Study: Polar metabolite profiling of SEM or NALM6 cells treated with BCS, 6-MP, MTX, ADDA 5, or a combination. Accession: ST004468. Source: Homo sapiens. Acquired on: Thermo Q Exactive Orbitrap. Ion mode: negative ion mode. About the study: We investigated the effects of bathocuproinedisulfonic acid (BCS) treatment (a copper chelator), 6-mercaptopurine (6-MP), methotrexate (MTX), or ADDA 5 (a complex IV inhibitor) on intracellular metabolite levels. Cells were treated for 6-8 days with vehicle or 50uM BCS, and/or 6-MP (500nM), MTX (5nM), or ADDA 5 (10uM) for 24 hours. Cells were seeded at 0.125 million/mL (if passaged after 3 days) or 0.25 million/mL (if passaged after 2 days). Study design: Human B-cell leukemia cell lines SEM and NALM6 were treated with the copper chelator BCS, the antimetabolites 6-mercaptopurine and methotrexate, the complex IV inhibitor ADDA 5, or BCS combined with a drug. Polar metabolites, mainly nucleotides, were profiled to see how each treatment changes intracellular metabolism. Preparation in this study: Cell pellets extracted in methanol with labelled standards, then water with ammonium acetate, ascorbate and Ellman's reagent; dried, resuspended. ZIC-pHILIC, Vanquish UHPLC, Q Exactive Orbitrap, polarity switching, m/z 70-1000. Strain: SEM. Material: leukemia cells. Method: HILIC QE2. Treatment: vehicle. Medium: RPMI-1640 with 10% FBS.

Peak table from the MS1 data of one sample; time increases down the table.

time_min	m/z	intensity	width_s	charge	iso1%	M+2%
2.22	199.995	2.4e5	7	-	-	-
2.22	534.083	1.8e5	12	-	-	-
2.22	154.982	1.7e5	26	-	-	-
2.22	136.042	1.6e5	13	-	-	-
2.22	184.036	1.5e5	9	-	-	-
2.24	413.065	3.2e5	12	1	20	-
2.24	318.056	2.0e5	16	-	-	-
2.25	393.981	5.0e5	9	-	-	-
2.25	438.992	3.3e5	13	1	26	-
2.25	240.078	2.9e5	7	-	-	-
2.25	255.984	2.2e5	9	-	-	-
2.25	147.031	2.1e5	26	-	-	-
2.25	716.527	2.1e5	23	-	-	-
2.25	429.088	1.8e5	8	-	-	-
2.25	139.024	1.5e5	9	-	-	-
2.25	87.045	1.4e5	9	-	-	-
2.25	165.021	1.4e5	12	-	-	-
2.27	295.898	6.2e5	7	-	-	-
2.27	196.008	2.3e5	7	-	-	-
2.27	184.018	2.1e5	7	-	-	-
2.27	202.034	1.8e5	6	-	-	-
2.27	170.029	1.7e5	7	-	-	-
2.27	177.068	1.6e5	12	-	-	-
2.29	323.035	5.6e5	8	1	14	-
2.29	279.045	3.3e5	9	-	-	-
2.29	359.172	1.5e5	9	-	-	-
2.29	398.230	3.1e5	10	1	19	-
2.29	149.073	2.9e5	9	-	-	-
2.29	231.975	2.6e5	7	-	-	-
2.29	297.896	2.3e5	8	-	-	-
2.29	304.040	1.9e5	8	-	-	-
2.29	312.055	1.8e5	8	-	-	-
2.29	366.023	1.7e5	10	-	-	-
2.29	166.011	1.5e5	6	-	-	-
2.32	171.104	1.0e6	13	-	-	-
2.32	145.088	1.7e5	6	-	-	-
2.32	314.061	1.6e5	9	-	-	-
2.34	646.988	7.4e5	4	1	28	15
2.34	285.995	3.1e5	13	-	-	-
2.34	570.041	2.3e5	4	-	-	-
